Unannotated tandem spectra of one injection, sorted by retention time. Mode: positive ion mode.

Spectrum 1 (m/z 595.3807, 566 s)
102.0661 / 29 | 103.0737 / 22 | 114.0903 / 12 | 124.0793 / 12 | 129.0891 / 11 | 131.0865 / 26 | 133.0848 / 73 | 134.0923 / 15 | 138.0958 / 11 | 142.0854 / 35 | 146.0925 / 23 | 147.0999 / 22 | 153.1003 / 17 | 154.0869 / 10 | 168.1046 / 10 | 177.1114 / 30 | 191.1271 / 14 | 204.1349 / 17 | 213.1591 / 21 | 221.1391 / 16 | 235.1529 / 12 | 241.1543 / 100 | 242.1579 / 11 | 286.1764 / 23 | 326.2436 / 29 | 340.2238 / 17 | 354.2379 / 53 | 355.2380 / 10 | 453.3098 / 12 | 475.3080 / 11 | 475.8082 / 10 | 524.8403 / 34 | 525.3425 / 13 | 592.3499 / 46 | 593.3530 / 16 | 595.3811 / 22

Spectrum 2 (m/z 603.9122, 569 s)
101.0576 / 5 | 103.0732 / 6 | 109.0735 / 6 | 114.0899 / 26 | 122.0592 / 7 | 133.0845 / 19 | 138.0947 / 5 | 142.0848 / 100 | 143.0880 / 8 | 153.0998 / 7 | 154.0848 / 83 | 155.0893 / 5 | 177.1125 / 9 | 190.0851 / 8 | 191.1271 / 10 | 211.1436 / 11 | 213.1594 / 32 | 227.1758 / 17 | 241.1535 / 10 | 255.1702 / 9 | 269.1863 / 34 | 270.1893 / 8 | 283.2007 / 19 | 324.2279 / 12 | 326.2434 / 44 | 327.2466 / 8 | 340.2603 / 17 | 374.2417 / 7 | 388.2612 / 5 | 425.3119 / 5 | 437.3126 / 10 | 439.3285 / 12 | 501.3424 / 9 | 538.3972 / 7 | 550.3990 / 10 | 552.4116 / 8

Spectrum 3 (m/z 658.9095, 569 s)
101.0578 / 5 | 102.0659 / 9 | 103.0738 / 5 | 114.0892 / 11 | 124.0780 / 8 | 129.0910 / 4 | 131.0862 / 6 | 133.0847 / 20 | 134.0928 / 6 | 140.0689 / 6 | 140.1057 / 32 | 142.0846 / 12 | 153.1005 / 10 | 159.0775 / 6 | 168.1015 / 76 | 169.1041 / 12 | 177.1126 / 17 | 183.1113 / 6 | 197.1259 / 8 | 211.1084 / 9 | 211.1445 / 8 | 213.1598 / 6 | 215.1381 / 12 | 227.1738 / 5 | 239.1391 / 100 | 240.1411 / 14 | 284.1971 / 5 | 286.1742 / 11 | 310.1739 / 6 | 310.2115 / 28 | 311.2148 / 8 | 326.2422 / 5 | 338.2072 / 47 | 339.2111 / 12 | 451.2912 / 16 | 452.2963 / 4

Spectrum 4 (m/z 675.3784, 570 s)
101.0590 / 5 | 102.0656 / 8 | 109.0724 / 5 | 114.0892 / 16 | 124.0792 / 8 | 131.0869 / 6 | 133.0850 / 30 | 142.0851 / 63 | 153.0997 / 9 | 168.1026 / 12 | 177.1121 / 19 | 184.0992 / 6 | 185.1663 / 7 | 190.0862 / 7 | 191.1277 / 7 | 212.1317 / 6 | 213.1592 / 16 | 221.1361 / 5 | 227.1744 / 9 | 235.1551 / 5 | 239.1395 / 25 | 255.1325 / 12 | 303.1701 / 12 | 310.2126 / 8 | 326.2434 / 100 | 327.2491 / 16 | 338.2090 / 17 | 354.2053 / 8 | 388.2603 / 15 | 437.1942 / 6 | 439.3268 / 11 | 440.3298 / 6 | 451.2944 / 7 | 669.9094 / 6 | 670.9074 / 5 | 672.8760 / 5

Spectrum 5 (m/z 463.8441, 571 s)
114.0898 / 48 | 134.0953 / 16 | 140.1057 / 13 | 142.0850 / 100 | 143.0889 / 7 | 154.1583 / 43 | 156.1294 / 43 | 162.0907 / 13 | 168.1010 / 18 | 169.1704 / 72 | 170.1267 / 16 | 170.1735 / 6 | 190.0871 / 10 | 196.1330 / 19 | 197.1639 / 26 | 202.1909 / 10 | 225.1593 / 65 | 226.1677 / 92 | 227.1732 / 18 | 244.1348 / 9 | 255.1712 / 6 | 281.1860 / 12 | 282.7092 / 70 | 283.2108 / 24 | 283.7101 / 8 | 303.1711 / 20 | 321.7126 / 6 | 338.2429 / 68 | 339.2476 / 20 | 340.2521 / 7 | 352.2567 / 5 | 363.2527 / 27 | 363.7525 / 21 | 388.2584 / 17 | 419.7943 / 11 | 451.3279 / 12

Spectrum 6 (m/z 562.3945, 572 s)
101.0586 / 22 | 102.0654 / 43 | 103.0741 / 46 | 109.0735 / 56 | 114.0900 / 61 | 116.0814 / 22 | 124.0789 / 38 | 129.0902 / 27 | 131.0695 / 13 | 131.0874 / 47 | 131.1049 / 12 | 133.0839 / 100 | 134.0952 / 40 | 138.0955 / 17 | 140.1062 / 18 | 142.0848 / 75 | 143.0868 / 19 | 147.0998 / 18 | 153.0988 / 11 | 154.0843 / 42 | 158.0938 / 12 | 168.1023 / 21 | 177.1126 / 21 | 182.1224 / 19 | 191.1269 / 34 | 215.1290 / 14 | 236.1374 / 11 | 243.1408 / 14 | 244.1469 / 16 | 265.1630 / 13 | 281.1818 / 16 | 283.2019 / 12 | 303.1637 / 11 | 326.2467 / 18 | 388.2596 / 13 | 448.2598 / 11

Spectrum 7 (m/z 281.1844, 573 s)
97.0988 / 11 | 105.0323 / 22 | 105.0690 / 32 | 107.0833 / 21 | 114.0879 / 8 | 114.9461 / 7 | 115.0534 / 8 | 133.0990 / 9 | 135.0798 / 10 | 139.1115 / 12 | 140.1054 / 100 | 141.1251 / 12 | 142.0407 / 8 | 153.0670 / 8 | 168.1007 / 19 | 177.0730 / 8 | 181.0973 / 9 | 182.0242 / 9 | 189.0535 / 11 | 191.0845 / 10 | 192.0927 / 26 | 193.0922 / 9 | 199.9528 / 8 | 200.8675 / 8 | 201.0478 / 16 | 202.0785 / 11 | 203.0847 / 11 | 204.0925 / 8 | 205.1037 / 11 | 206.8898 / 7 | 220.0883 / 39 | 252.2420 / 9 | 261.1299 / 15 | 261.1566 / 8 | 277.1584 / 12 | 279.0899 / 13

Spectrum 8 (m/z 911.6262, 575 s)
140.1061 / 10 | 168.1021 / 48 | 169.1058 / 4 | 182.1167 / 3 | 196.1328 / 9 | 197.1355 / 2 | 281.1857 / 100 | 282.1894 / 20 | 283.1919 / 2 | 295.2012 / 3 | 296.2022 / 1 | 394.2701 / 58 | 395.2725 / 14 | 396.2727 / 3 | 507.3536 / 18 | 508.3586 / 6 | 509.3607 / 2 | 620.4391 / 11 | 621.4406 / 3 | 622.4422 / 1 | 665.8909 / 2 | 666.3898 / 1 | 781.5257 / 1

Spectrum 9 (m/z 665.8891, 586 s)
103.0732 / 2 | 114.0886 / 2 | 133.0853 / 5 | 140.1063 / 4 | 142.0849 / 4 | 151.0847 / 2 | 168.1017 / 16 | 175.1131 / 2 | 204.1358 / 2 | 213.1586 / 4 | 225.1233 / 2 | 239.1386 / 14 | 240.1408 / 2 | 281.1826 / 2 | 296.1953 / 3 | 310.2103 / 5 | 324.1902 / 6 | 326.2439 / 16 | 327.2463 / 2 | 338.2084 / 10 | 339.2086 / 3 | 340.2589 / 2 | 437.2755 / 3 | 439.3300 / 4 | 451.2891 / 5 | 483.8061 / 2 | 563.8433 / 2 | 616.8555 / 2 | 621.8929 / 2 | 654.8962 / 5 | 655.4055 / 3 | 662.8850 / 16 | 663.3856 / 14 | 663.8873 / 4 | 664.3793 / 3 | 665.8903 / 100

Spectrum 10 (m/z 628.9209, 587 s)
102.0650 / 8 | 114.0892 / 16 | 122.0583 / 6 | 131.0870 / 7 | 133.0853 / 10 | 134.0947 / 21 | 142.0855 / 53 | 143.0889 / 6 | 147.0997 / 11 | 154.0855 / 100 | 155.0891 / 13 | 196.1323 / 8 | 227.1755 / 15 | 233.1645 / 7 | 244.1393 / 6 | 261.1599 / 16 | 269.1863 / 73 | 270.1901 / 15 | 300.7120 / 7 | 303.1707 / 6 | 323.2096 / 6 | 326.2441 / 17 | 340.2588 / 7 | 374.2428 / 95 | 375.2462 / 21 | 376.2518 / 6 | 381.2472 / 10 | 381.7545 / 10 | 388.2624 / 10 | 437.7940 / 10 | 487.3256 / 28 | 488.3332 / 16 | 501.3430 / 12 | 600.4091 / 17 | 624.8750 / 7 | 628.9210 / 6

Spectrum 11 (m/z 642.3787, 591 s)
114.0890 / 2 | 124.0787 / 2 | 126.0901 / 3 | 133.0852 / 4 | 140.1059 / 21 | 142.0853 / 4 | 143.0820 / 2 | 154.0854 / 7 | 168.1020 / 48 | 169.1038 / 5 | 197.1284 / 3 | 211.1436 / 4 | 215.1395 / 6 | 225.1230 / 12 | 239.1391 / 50 | 240.1419 / 5 | 286.1752 / 7 | 296.1970 / 7 | 310.2120 / 13 | 311.2106 / 3 | 324.1910 / 10 | 325.1945 / 2 | 326.2438 / 4 | 338.2076 / 30 | 339.2089 / 6 | 357.2130 / 4 | 437.2757 / 10 | 438.2789 / 3 | 456.2818 / 2 | 555.3497 / 3 | 574.3942 / 36 | 575.3965 / 16 | 576.3989 / 5 | 596.3756 / 100 | 597.3787 / 33 | 598.3814 / 6

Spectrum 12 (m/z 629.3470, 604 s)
109.0757 / 5 | 116.0786 / 4 | 133.0854 / 7 | 142.0862 / 8 | 168.1024 / 6 | 177.1105 / 5 | 184.1186 / 4 | 191.1298 / 5 | 215.1380 / 6 | 241.1516 / 11 | 259.1507 / 5 | 268.1737 / 5 | 306.2370 / 4 | 326.2421 / 7 | 339.1784 / 5 | 340.2581 / 5 | 346.2365 / 7 | 351.6898 / 4 | 368.8037 / 4 | 374.2431 / 4 | 377.9647 / 4 | 402.7144 / 4 | 418.8547 / 4 | 436.2944 / 4 | 437.7470 / 4 | 438.2420 / 5 | 473.7654 / 6 | 500.2678 / 4 | 616.3567 / 4 | 624.3667 / 5 | 624.8729 / 100 | 625.3750 / 68 | 625.4556 / 4 | 625.8782 / 12 | 626.3696 / 6 | 629.3486 / 87

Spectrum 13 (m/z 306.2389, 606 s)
95.0825 / 14 | 105.0700 / 16 | 106.9483 / 6 | 107.9699 / 5 | 113.0582 / 8 | 120.0803 / 6 | 123.0290 / 9 | 125.0594 / 8 | 125.0947 / 6 | 129.1012 / 7 | 130.0637 / 6 | 132.0436 / 6 | 132.9814 / 7 | 133.0620 / 5 | 135.0443 / 12 | 135.0965 / 6 | 136.9688 / 6 | 139.8853 / 6 | 155.1016 / 8 | 156.8745 / 6 | 156.9915 / 10 | 170.0945 / 7 | 177.1399 / 9 | 212.2364 / 76 | 213.2381 / 17 | 217.8586 / 8 | 233.1333 / 6 | 237.1578 / 7 | 259.1258 / 6 | 272.2343 / 7 | 286.1727 / 8 | 291.2460 / 5 | 303.2802 / 7 | 304.2984 / 66 | 304.3743 / 6 | 306.2403 / 100

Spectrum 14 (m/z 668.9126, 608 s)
114.0890 / 7 | 140.1052 / 33 | 142.0851 / 30 | 154.0836 / 14 | 168.1019 / 78 | 169.1040 / 6 | 227.1748 / 9 | 237.1215 / 8 | 239.1383 / 100 | 240.1414 / 17 | 269.1847 / 16 | 308.1963 / 7 | 310.2119 / 32 | 311.2152 / 8 | 326.2426 / 8 | 336.1925 / 14 | 338.2069 / 92 | 339.2115 / 30 | 340.2600 / 12 | 354.2021 / 16 | 383.2642 / 5 | 451.2905 / 27 | 452.2910 / 9 | 453.3452 / 10 | 467.2867 / 6 | 550.3546 / 4 | 564.3747 / 5 | 657.9248 / 20 | 658.4243 / 17 | 658.9227 / 10 | 659.4203 / 11 | 659.9224 / 6 | 660.9002 / 7 | 661.9028 / 13 | 662.4055 / 7 | 668.9153 / 23

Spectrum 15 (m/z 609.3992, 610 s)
114.0902 / 5 | 142.0860 / 8 | 213.1599 / 6 | 215.1386 / 4 | 227.1774 / 3 | 241.1540 / 100 | 242.1586 / 10 | 281.1862 / 7 | 286.1779 / 9 | 326.2428 / 14 | 327.2462 / 3 | 354.2386 / 60 | 355.2412 / 12 | 357.2124 / 7 | 358.2158 / 4 | 388.2599 / 3 | 438.2757 / 3 | 439.3293 / 4 | 443.2014 / 3 | 456.2812 / 6 | 467.3239 / 8 | 468.3184 / 4 | 489.3232 / 12 | 489.8230 / 8 | 490.3315 / 4 | 524.3475 / 4 | 525.3615 / 3 | 538.8566 / 14 | 539.3593 / 11 | 539.8601 / 4 | 551.3571 / 3 | 559.8705 / 5 | 569.3693 / 8 | 573.8790 / 5 | 574.3901 / 3 | 609.3906 / 10

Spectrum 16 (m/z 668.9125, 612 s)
114.0893 / 33 | 122.0579 / 12 | 140.1062 / 31 | 142.0853 / 77 | 152.0685 / 13 | 154.0850 / 100 | 168.1019 / 65 | 185.1627 / 12 | 196.1328 / 18 | 213.1602 / 16 | 227.1766 / 9 | 239.1386 / 74 | 240.1412 / 11 | 255.1683 / 19 | 264.1435 / 17 | 283.2005 / 29 | 310.2115 / 16 | 320.6867 / 35 | 321.1876 / 13 | 326.2423 / 67 | 327.2476 / 11 | 338.2068 / 45 | 340.2586 / 22 | 377.2291 / 38 | 377.7295 / 15 | 433.7708 / 34 | 434.2733 / 11 | 439.3270 / 25 | 440.3287 / 10 | 490.3134 / 33 | 490.8136 / 19 | 501.3440 / 10 | 570.8558 / 16 | 623.3666 / 18 | 623.8662 / 13 | 627.4032 / 10

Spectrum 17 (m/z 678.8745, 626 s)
114.0895 / 6 | 140.1056 / 25 | 142.0847 / 22 | 154.0847 / 7 | 168.1017 / 92 | 169.1036 / 15 | 211.1428 / 11 | 215.1400 / 7 | 227.1743 / 6 | 239.1381 / 100 | 240.1432 / 13 | 241.1444 / 6 | 255.1700 / 5 | 269.1837 / 5 | 310.2120 / 41 | 311.2123 / 10 | 326.2434 / 9 | 338.2065 / 92 | 339.2101 / 27 | 340.2125 / 5 | 340.2538 / 7 | 360.1907 / 20 | 451.2913 / 28 | 452.2905 / 6 | 622.3944 / 12 | 623.3965 / 6 | 668.9137 / 8 | 669.4135 / 9 | 669.8729 / 5 | 673.9017 / 10 | 674.4006 / 24 | 674.9060 / 11 | 675.9243 / 25 | 676.4220 / 17 | 676.9001 / 66 | 678.8765 / 93

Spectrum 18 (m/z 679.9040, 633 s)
140.1071 / 2 | 168.1023 / 6 | 239.1391 / 10 | 240.1415 / 2 | 255.1362 / 1 | 281.1837 / 1 | 310.2122 / 3 | 336.1897 / 1 | 338.2073 / 9 | 339.2134 / 1 | 340.2167 / 1 | 354.2042 / 1 | 360.1897 / 1 | 384.2389 / 1 | 384.7360 / 1 | 440.7834 / 1 | 441.2818 / 1 | 451.2931 / 3 | 452.2919 / 2 | 497.3241 / 1 | 497.8289 / 1 | 577.8635 / 2 | 578.3633 / 1 | 600.4669 / 1 | 627.8605 / 1 | 630.3731 / 2 | 630.8721 / 2 | 631.3781 / 1 | 634.4035 / 1 | 668.9164 / 3 | 669.4138 / 3 | 669.9138 / 1 | 676.8971 / 14 | 677.3980 / 10 | 677.8992 / 3 | 679.9059 / 100

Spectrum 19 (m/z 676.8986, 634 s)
124.0797 / 7 | 133.0844 / 13 | 140.1052 / 63 | 154.0872 / 8 | 168.1025 / 96 | 169.1037 / 14 | 184.8892 / 7 | 211.1433 / 9 | 213.1595 / 10 | 237.1218 / 13 | 239.1388 / 100 | 240.1426 / 14 | 255.1713 / 8 | 310.2106 / 30 | 326.2403 / 8 | 338.2084 / 69 | 395.2723 / 8 | 440.7800 / 11 | 451.2855 / 18 | 452.2962 / 8 | 498.3280 / 9 | 521.2852 / 7 | 581.8521 / 9 | 583.4440 / 12 | 591.3495 / 7 | 600.4694 / 11 | 623.3658 / 9 | 629.8794 / 7 | 630.3717 / 59 | 630.8741 / 34 | 631.3785 / 11 | 672.8997 / 41 | 673.4016 / 22 | 673.9080 / 13 | 674.4046 / 8 | 676.8979 / 71

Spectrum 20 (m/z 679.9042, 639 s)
140.1053 / 3 | 168.1017 / 6 | 213.1599 / 1 | 239.1390 / 10 | 240.1414 / 2 | 310.2125 / 4 | 311.2155 / 1 | 326.2432 / 3 | 327.2458 / 1 | 338.2069 / 11 | 339.2098 / 2 | 439.3306 / 1 | 451.2911 / 3 | 452.2933 / 1 | 500.3191 / 1 | 549.8477 / 1 | 550.3514 / 1 | 627.3605 / 1 | 630.3732 / 1 | 630.8735 / 1 | 668.9160 / 4 | 669.4189 / 4 | 669.9172 / 2 | 670.4195 / 1 | 676.8977 / 18 | 677.3998 / 12 | 677.9005 / 7 | 678.4030 / 2 | 679.9061 / 100

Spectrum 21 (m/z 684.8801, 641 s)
140.1057 / 7 | 142.0862 / 1 | 168.1015 / 10 | 169.1046 / 1 | 215.1380 / 4 | 239.1391 / 9 | 240.1415 / 2 | 286.1749 / 2 | 310.2107 / 4 | 326.2418 / 5 | 338.2081 / 4 | 386.7056 / 2 | 387.7049 / 2 | 388.7055 / 2 | 443.2516 / 2 | 492.7816 / 1 | 493.2865 / 2 | 493.7843 / 2 | 507.7826 / 2 | 508.7837 / 2 | 528.8039 / 1 | 530.7999 / 1 | 543.2993 / 1 | 614.3312 / 1 | 630.3733 / 2 | 630.8769 / 2 | 631.3696 / 2 | 635.8565 / 1 | 675.8802 / 1 | 677.3834 / 1 | 679.9066 / 12 | 680.4075 / 100 | 680.9098 / 79 | 681.4119 / 27 | 681.9131 / 8 | 684.8840 / 61

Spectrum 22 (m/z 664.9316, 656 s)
107.9659 / 3 | 140.1057 / 31 | 142.0860 / 5 | 143.0797 / 6 | 168.1018 / 86 | 169.1037 / 7 | 182.1177 / 14 | 183.1189 / 3 | 185.1644 / 6 | 197.1260 / 4 | 211.1427 / 7 | 213.1579 / 4 | 229.1541 / 6 | 239.1394 / 100 | 240.1413 / 12 | 243.9409 / 4 | 253.1555 / 13 | 268.2590 / 3 | 286.1779 / 7 | 308.2556 / 18 | 309.2591 / 5 | 310.2120 / 35 | 311.2134 / 5 | 324.2275 / 7 | 338.2081 / 57 | 339.2093 / 11 | 340.2158 / 3 | 352.2222 / 13 | 381.2871 / 3 | 382.2566 / 3 | 383.1850 / 9 | 395.2650 / 3 | 409.2789 / 4 | 451.2916 / 13 | 470.2932 / 3 | 549.8476 / 3

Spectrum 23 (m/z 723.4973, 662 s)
114.0900 / 44 | 115.0926 / 5 | 129.9879 / 3 | 133.0841 / 3 | 140.1066 / 3 | 142.0854 / 80 | 143.0897 / 6 | 154.0844 / 4 | 162.0910 / 11 | 163.0951 / 4 | 185.1646 / 16 | 186.1672 / 7 | 190.0871 / 14 | 196.1339 / 7 | 213.1589 / 27 | 214.1629 / 4 | 226.9535 / 3 | 227.1739 / 15 | 269.1885 / 3 | 275.1756 / 3 | 303.1714 / 15 | 304.1736 / 4 | 326.2437 / 100 | 327.2461 / 15 | 328.2544 / 4 | 340.2624 / 3 | 388.2581 / 8 | 389.2663 / 5 | 439.3285 / 10 | 440.3329 / 7 | 441.2926 / 5 | 483.3370 / 3 | 501.3393 / 5 | 502.3457 / 3 | 626.4086 / 3 | 680.4086 / 3

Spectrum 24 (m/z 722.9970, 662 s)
114.0895 / 13 | 142.0852 / 36 | 143.0867 / 2 | 154.0853 / 4 | 162.0906 / 1 | 185.1649 / 7 | 190.0865 / 3 | 196.1329 / 3 | 213.1601 / 10 | 214.1635 / 2 | 227.1746 / 7 | 228.1792 / 1 | 244.1329 / 1 | 269.1857 / 6 | 303.1699 / 7 | 304.1730 / 2 | 326.2434 / 100 | 326.3073 / 1 | 327.2471 / 27 | 328.2504 / 2 | 340.2585 / 1 | 388.2592 / 6 | 389.2654 / 3 | 439.3289 / 14 | 440.3307 / 4 | 482.8351 / 1 | 501.3443 / 3 | 552.4088 / 2 | 588.9097 / 8 | 589.4120 / 6 | 589.9299 / 2 | 625.4096 / 2 | 680.3964 / 1 | 696.8624 / 1 | 697.9022 / 1 | 722.9962 / 3

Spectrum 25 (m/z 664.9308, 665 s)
140.1064 / 21 | 141.1085 / 5 | 154.1209 / 5 | 168.1012 / 69 | 169.1001 / 6 | 182.1166 / 21 | 211.1435 / 9 | 213.1598 / 6 | 239.1387 / 100 | 240.1425 / 15 | 241.1424 / 4 | 253.1541 / 26 | 286.1722 / 4 | 300.1906 / 4 | 310.2131 / 49 | 311.2126 / 7 | 324.2252 / 7 | 326.2441 / 4 | 338.2077 / 98 | 339.2092 / 14 | 352.2232 / 23 | 353.2252 / 6 | 371.2276 / 5 | 409.2850 / 4 | 451.2907 / 32 | 452.2926 / 10 | 465.3069 / 10 | 466.3030 / 3 | 496.3371 / 5 | 545.8647 / 4 | 564.3734 / 6 | 580.3737 / 4 | 583.3826 / 4 | 622.4131 / 3 | 658.4200 / 4 | 664.9312 / 43

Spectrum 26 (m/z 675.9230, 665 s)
114.0901 / 3 | 140.0696 / 4 | 140.1055 / 43 | 142.0870 / 4 | 143.0810 / 5 | 154.1213 / 10 | 168.1021 / 100 | 169.1035 / 11 | 182.1163 / 20 | 183.1198 / 5 | 185.1633 / 4 | 211.1451 / 4 | 229.1543 / 3 | 230.1540 / 3 | 239.1386 / 91 | 240.1420 / 17 | 241.1441 / 5 | 253.1545 / 27 | 254.1584 / 6 | 296.1957 / 4 | 300.1920 / 5 | 310.2122 / 45 | 311.2162 / 8 | 324.2282 / 5 | 338.2071 / 59 | 339.2104 / 12 | 340.2132 / 3 | 352.2245 / 17 | 353.2222 / 5 | 371.2319 / 4 | 451.2919 / 13 | 452.2938 / 4 | 507.3262 / 3 | 672.8993 / 4 | 674.3849 / 3 | 675.9236 / 4

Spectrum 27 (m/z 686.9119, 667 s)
114.0890 / 2 | 140.1063 / 6 | 142.0858 / 2 | 154.1209 / 1 | 168.1028 / 10 | 239.1406 / 8 | 240.1442 / 1 | 253.1543 / 3 | 257.1967 / 1 | 281.1856 / 2 | 298.1704 / 1 | 310.2112 / 2 | 324.2290 / 2 | 325.2333 / 2 | 326.2448 / 2 | 332.1973 / 2 | 338.2086 / 6 | 352.2205 / 1 | 386.1815 / 1 | 386.6996 / 2 | 445.2787 / 1 | 507.8277 / 1 | 617.3374 / 2 | 627.8729 / 3 | 630.3723 / 9 | 630.8673 / 5 | 631.3723 / 2 | 637.3786 / 3 | 637.8823 / 2 | 675.9351 / 1 | 683.4382 / 3 | 683.9035 / 12 | 684.4096 / 11 | 684.9059 / 2 | 685.4001 / 2 | 686.9155 / 100

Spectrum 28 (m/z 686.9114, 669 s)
107.9665 / 1 | 133.0845 / 1 | 140.1062 / 1 | 142.0847 / 1 | 168.0993 / 1 | 182.1306 / 1 | 226.9551 / 1 | 239.1385 / 6 | 249.1643 / 1 | 253.1558 / 1 | 281.1883 / 1 | 310.2146 / 1 | 311.2154 / 1 | 324.2278 / 1 | 326.2408 / 1 | 338.2051 / 4 | 339.2057 / 1 | 352.2231 / 2 | 388.2623 / 1 | 449.3011 / 1 | 451.2903 / 2 | 452.2862 / 1 | 462.6643 / 1 | 556.8566 / 1 | 627.3026 / 1 | 630.3719 / 2 | 630.8702 / 1 | 637.3802 / 1 | 669.3981 / 1 | 675.9238 / 3 | 676.4224 / 2 | 683.9075 / 12 | 684.4072 / 8 | 684.9057 / 4 | 686.9155 / 100

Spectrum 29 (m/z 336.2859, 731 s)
95.0823 / 15 | 96.0754 / 14 | 97.0991 / 31 | 106.0628 / 13 | 113.0218 / 10 | 123.1189 / 16 | 128.9515 / 16 | 129.9876 / 28 | 130.9604 / 12 | 134.9981 / 10 | 141.9691 / 12 | 148.0973 / 12 | 150.8658 / 10 | 151.0952 / 36 | 163.0508 / 12 | 164.8734 / 12 | 166.8833 / 13 | 184.8879 / 9 | 190.9142 / 10 | 192.8647 / 9 | 193.8793 / 10 | 199.0318 / 13 | 206.8416 / 13 | 206.8863 / 11 | 221.0965 / 14 | 229.0016 / 18 | 231.0161 / 13 | 240.1498 / 10 | 275.0296 / 11 | 280.8613 / 9 | 287.1494 / 11 | 292.2278 / 11 | 296.1584 / 9 | 308.3249 / 10 | 334.1594 / 9 | 336.2884 / 100

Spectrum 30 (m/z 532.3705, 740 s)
119.0837 / 1 | 150.0876 / 1 | 160.0609 / 1 | 161.0434 / 2 | 162.0522 / 1 | 175.0846 / 5 | 176.0681 / 10 | 177.0711 / 1 | 193.0936 / 1 | 194.0786 / 15 | 195.0814 / 2 | 259.1415 / 27 | 260.1442 / 4 | 276.1437 / 5 | 277.1465 / 1 | 291.1674 / 28 | 292.1697 / 5 | 293.1772 / 1 | 385.2455 / 2 | 386.2472 / 1 | 391.2933 / 6 | 392.2937 / 1 | 416.2882 / 14 | 417.2875 / 2 | 434.2981 / 1 | 435.2823 / 4 | 436.2870 / 1 | 500.3494 / 1 | 532.3716 / 100

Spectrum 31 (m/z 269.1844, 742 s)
95.0827 / 21 | 96.0775 / 14 | 98.9806 / 17 | 109.0621 / 11 | 109.1029 / 14 | 111.0523 / 12 | 111.0677 / 10 | 115.0888 / 11 | 117.0577 / 19 | 117.9781 / 15 | 122.0586 / 100 | 124.0730 / 14 | 124.1099 / 20 | 125.0945 / 14 | 125.1151 / 13 | 127.0378 / 19 | 130.1566 / 13 | 137.1287 / 12 | 138.0542 / 11 | 144.0825 / 22 | 148.1242 / 15 | 152.0703 / 29 | 154.0871 / 29 | 158.1583 / 12 | 161.0179 / 11 | 168.9695 / 11 | 178.0766 / 32 | 179.0492 / 11 | 190.0742 / 14 | 197.1196 / 11 | 199.8832 / 17 | 224.2344 / 12 | 235.2036 / 26 | 252.2302 / 14 | 266.1285 / 14 | 267.1935 / 99

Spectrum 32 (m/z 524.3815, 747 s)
95.0846 / 7 | 107.9662 / 5 | 109.0976 / 4 | 119.0843 / 9 | 133.0853 / 9 | 141.1124 / 29 | 142.0831 / 4 | 177.1115 / 6 | 194.1138 / 7 | 197.9737 / 6 | 239.2356 / 13 | 240.1299 / 32 | 240.2419 / 6 | 241.0228 / 9 | 241.1259 / 7 | 243.0168 / 5 | 299.1944 / 4 | 327.1995 / 10 | 357.7409 / 6 | 358.2428 / 9 | 358.7465 / 4 | 359.2434 / 100 | 359.7458 / 44 | 359.7866 / 4 | 360.2451 / 64 | 360.7450 / 12 | 361.2372 / 16 | 361.7415 / 4 | 403.2076 / 5 | 405.2165 / 5 | 407.2138 / 4 | 461.2408 / 4 | 477.1723 / 6 | 479.2532 / 9 | 480.2531 / 4 | 481.2514 / 5

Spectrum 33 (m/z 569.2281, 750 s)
102.0658 / 1 | 114.0917 / 1 | 129.9859 / 1 | 133.0835 / 5 | 134.0864 / 2 | 142.0872 / 1 | 144.0764 / 1 | 158.9637 / 6 | 160.1076 / 1 | 166.0919 / 1 | 177.1136 / 3 | 185.0790 / 1 | 187.0971 / 1 | 199.1709 / 1 | 226.9525 / 9 | 228.7523 / 2 | 230.1180 / 1 | 249.9301 / 1 | 260.9356 / 1 | 269.2017 / 1 | 276.9412 / 1 | 280.9890 / 1 | 289.0841 / 1 | 290.8565 / 5 | 299.1951 / 2 | 301.2221 / 1 | 306.8891 / 1 | 362.3571 / 1 | 362.9271 / 2 | 371.2270 / 2 | 372.2293 / 1 | 387.8032 / 1 | 436.3636 / 1 | 455.2675 / 1 | 472.3295 / 1 | 569.2307 / 100

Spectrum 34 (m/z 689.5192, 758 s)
95.0836 / 1 | 226.9501 / 2 | 239.2362 / 8 | 240.1291 / 2 | 240.2407 / 1 | 241.1270 / 1 | 313.2729 / 8 | 314.2753 / 1 | 331.2839 / 3 | 353.2659 / 67 | 354.2689 / 100 | 355.2719 / 56 | 356.2747 / 8 | 357.2781 / 1 | 357.7448 / 2 | 358.2442 / 3 | 358.7475 / 2 | 359.2443 / 29 | 359.7461 / 11 | 360.2424 / 13 | 360.7432 / 6 | 361.2425 / 2 | 387.2031 / 2 | 405.2134 / 2 | 461.2425 / 1 | 479.2512 / 3 | 481.2470 / 1 | 523.3829 / 1 | 523.8837 / 1 | 524.3829 / 7 | 524.8853 / 5 | 525.3838 / 4 | 525.8849 / 3

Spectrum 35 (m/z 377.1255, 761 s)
98.0691 / 19 | 103.0735 / 20 | 105.0674 / 20 | 107.9651 / 25 | 112.0850 / 57 | 141.1126 / 81 | 152.9951 / 19 | 173.0081 / 25 | 176.9493 / 55 | 178.9650 / 73 | 185.0081 / 27 | 188.9842 / 74 | 189.9837 / 20 | 192.9458 / 33 | 194.9590 / 31 | 202.9649 / 30 | 204.9792 / 26 | 208.9381 / 22 | 210.9558 / 34 | 214.9964 / 29 | 216.9264 / 26 | 218.9610 / 20 | 220.9765 / 42 | 222.9913 / 75 | 226.9498 / 24 | 233.0120 / 96 | 235.0089 / 19 | 236.9690 / 38 | 249.0078 / 21 | 251.0223 / 40 | 259.0274 / 37 | 265.0006 / 57 | 277.0393 / 100 | 278.0395 / 29 | 283.0105 / 26 | 295.0483 / 48

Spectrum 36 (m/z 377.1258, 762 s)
107.9653 / 21 | 109.0989 / 23 | 112.0849 / 53 | 132.0986 / 23 | 141.1104 / 93 | 176.9481 / 45 | 188.9856 / 79 | 192.9430 / 73 | 194.9604 / 26 | 198.9184 / 20 | 202.9650 / 53 | 204.9819 / 77 | 205.9802 / 27 | 208.9364 / 68 | 210.9543 / 76 | 216.9285 / 21 | 218.9603 / 32 | 220.9721 / 69 | 222.9915 / 72 | 226.9495 / 32 | 233.0095 / 87 | 234.9421 / 23 | 235.9402 / 18 | 236.9712 / 75 | 237.9706 / 23 | 238.9846 / 36 | 246.9890 / 20 | 249.0046 / 57 | 251.0209 / 37 | 264.9995 / 72 | 267.0186 / 53 | 277.0385 / 100 | 278.0393 / 26 | 279.0361 / 20 | 293.0341 / 25 | 295.0489 / 45

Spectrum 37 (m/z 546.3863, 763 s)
111.0443 / 1 | 119.0831 / 6 | 129.9850 / 3 | 134.0699 / 1 | 141.1126 / 1 | 160.0372 / 1 | 161.0434 / 1 | 162.0542 / 3 | 175.0833 / 7 | 176.0672 / 11 | 194.0789 / 16 | 195.0790 / 2 | 213.0731 / 1 | 253.1542 / 1 | 259.1408 / 12 | 260.1399 / 3 | 273.1566 / 13 | 274.1578 / 3 | 276.1452 / 3 | 291.1677 / 11 | 292.1688 / 5 | 305.1831 / 17 | 306.1870 / 2 | 391.2918 / 4 | 392.2988 / 2 | 399.2635 / 1 | 402.7991 / 2 | 405.3063 / 4 | 406.3033 / 1 | 416.2903 / 8 | 430.2991 / 2 | 431.3057 / 2 | 435.2795 / 2 | 445.6641 / 2 | 514.3597 / 4 | 546.3862 / 100

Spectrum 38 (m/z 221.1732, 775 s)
95.0459 / 17 | 95.0701 / 9 | 95.0834 / 21 | 96.9363 / 100 | 97.9412 / 4 | 100.0767 / 11 | 101.9149 / 6 | 105.0692 / 7 | 106.0729 / 14 | 113.9375 / 21 | 114.9459 / 4 | 116.9709 / 10 | 117.0167 / 9 | 119.0475 / 15 | 122.0811 / 17 | 124.9409 / 18 | 126.9398 / 18 | 126.9639 / 14 | 136.9817 / 8 | 137.9633 / 69 | 140.9388 / 11 | 141.9348 / 33 | 147.9380 / 11 | 149.0169 / 21 | 155.9766 / 21 | 174.0870 / 16 | 177.9590 / 10 | 181.1675 / 13 | 191.0859 / 18 | 192.0885 / 18 | 218.1083 / 5

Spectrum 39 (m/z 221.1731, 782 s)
95.0465 / 14 | 95.0839 / 24 | 96.9358 / 100 | 97.9420 / 29 | 105.0667 / 14 | 107.0830 / 44 | 108.9626 / 25 | 109.9892 / 9 | 113.9380 / 13 | 114.9458 / 27 | 117.9565 / 14 | 119.0459 / 29 | 121.0682 / 21 | 121.0998 / 16 | 127.9717 / 11 | 132.9587 / 27 | 134.9605 / 15 | 137.9616 / 56 | 138.9719 / 12 | 140.9368 / 13 | 140.9744 / 12 | 141.9330 / 35 | 142.9513 / 16 | 143.9683 / 20 | 153.9853 / 11 | 155.9733 / 22 | 159.9454 / 24 | 165.0563 / 11 | 165.9656 / 9 | 167.9708 / 10 | 168.9901 / 16 | 173.1334 / 18 | 178.9596 / 13 | 182.9594 / 16 | 197.0871 / 9 | 200.9703 / 17

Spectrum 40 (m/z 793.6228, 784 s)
95.0306 / 3 | 108.0397 / 3 | 122.0562 / 5 | 123.0623 / 2 | 129.9875 / 2 | 136.0726 / 4 | 137.0800 / 2 | 150.0868 / 4 | 151.0957 / 2 | 158.9650 / 3 | 164.1027 / 4 | 178.1197 / 6 | 179.1281 / 2 | 192.1383 / 2 | 193.1436 / 1 | 206.1492 / 10 | 220.1660 / 11 | 221.1329 / 2 | 221.1746 / 100 | 222.1784 / 17 | 223.1836 / 3 | 226.9507 / 7 | 248.1631 / 5 | 249.1695 / 3 | 250.1770 / 73 | 250.2122 / 3 | 251.1805 / 12 | 266.1724 / 27 | 267.1755 / 5 | 294.1671 / 7 | 295.1759 / 2 | 334.3060 / 1 | 362.3017 / 12 | 363.3062 / 2 | 408.3090 / 12 | 409.3113 / 4

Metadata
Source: Xenorhabdus
MS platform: impact
Preparation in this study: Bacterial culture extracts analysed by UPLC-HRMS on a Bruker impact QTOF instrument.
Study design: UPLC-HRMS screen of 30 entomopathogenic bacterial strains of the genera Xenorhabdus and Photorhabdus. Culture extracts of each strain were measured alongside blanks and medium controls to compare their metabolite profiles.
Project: Xenorhabdus Photorhabdus GoetheUni
MassIVE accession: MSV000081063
